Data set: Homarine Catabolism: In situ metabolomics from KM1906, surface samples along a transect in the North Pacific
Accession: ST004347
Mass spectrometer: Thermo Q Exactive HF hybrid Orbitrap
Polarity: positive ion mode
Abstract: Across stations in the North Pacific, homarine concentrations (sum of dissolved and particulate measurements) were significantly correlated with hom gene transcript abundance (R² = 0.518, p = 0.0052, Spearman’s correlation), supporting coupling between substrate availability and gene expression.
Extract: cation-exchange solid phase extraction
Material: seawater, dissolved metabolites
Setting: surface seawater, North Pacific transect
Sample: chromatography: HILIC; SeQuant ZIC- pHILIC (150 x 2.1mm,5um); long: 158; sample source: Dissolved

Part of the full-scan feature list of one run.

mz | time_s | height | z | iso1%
136.051 | 322 | 2.1e4 | - | -
314.147 | 322 | 2.0e4 | - | -
709.515 | 322 | 1.8e4 | - | -
150.128 | 322 | 1.7e4 | - | -
432.239 | 322 | 1.6e4 | - | -
182.081 | 322 | 1.6e4 | - | -
285.200 | 323 | 5.9e4 | - | -
218.211 | 323 | 2.2e4 | - | -
160.023 | 323 | 2.0e4 | - | -
187.108 | 323 | 1.7e4 | - | -
137.107 | 323 | 2.5e4 | - | -
65.027 | 323 | 2.3e4 | - | -
228.123 | 323 | 1.9e4 | - | -
404.032 | 324 | 3.4e4 | - | -
110.060 | 324 | 2.7e4 | - | -
489.010 | 324 | 2.3e4 | - | -
146.081 | 324 | 1.5e4 | - | -
93.045 | 325 | 3.4e4 | - | -
186.185 | 325 | 2.6e4 | - | -
297.041 | 325 | 2.1e4 | - | -
154.123 | 325 | 1.8e4 | - | -
124.015 | 325 | 1.7e4 | - | -
151.091 | 326 | 3.3e4 | - | -
166.050 | 326 | 3.3e4 | - | -
75.094 | 326 | 3.1e4 | - | -
158.097 | 326 | 2.3e4 | - | -
89.060 | 326 | 1.8e4 | - | -
148.039 | 326 | 1.7e4 | - | -
84.058 | 327 | 2.9e4 | - | -
358.234 | 327 | 2.6e4 | - | -
179.064 | 327 | 1.9e4 | - | -
123.992 | 327 | 1.9e4 | - | -
60.058 | 328 | 1.9e4 | - | -
290.269 | 330 | 5.4e4 | - | -
207.018 | 330 | 4.7e4 | - | -
243.207 | 330 | 2.1e4 | - | -
106.053 | 331 | 3.7e4 | - | -
288.290 | 331 | 3.2e4 | - | -
268.155 | 331 | 2.1e4 | - | -
123.941 | 331 | 2.1e4 | - | -
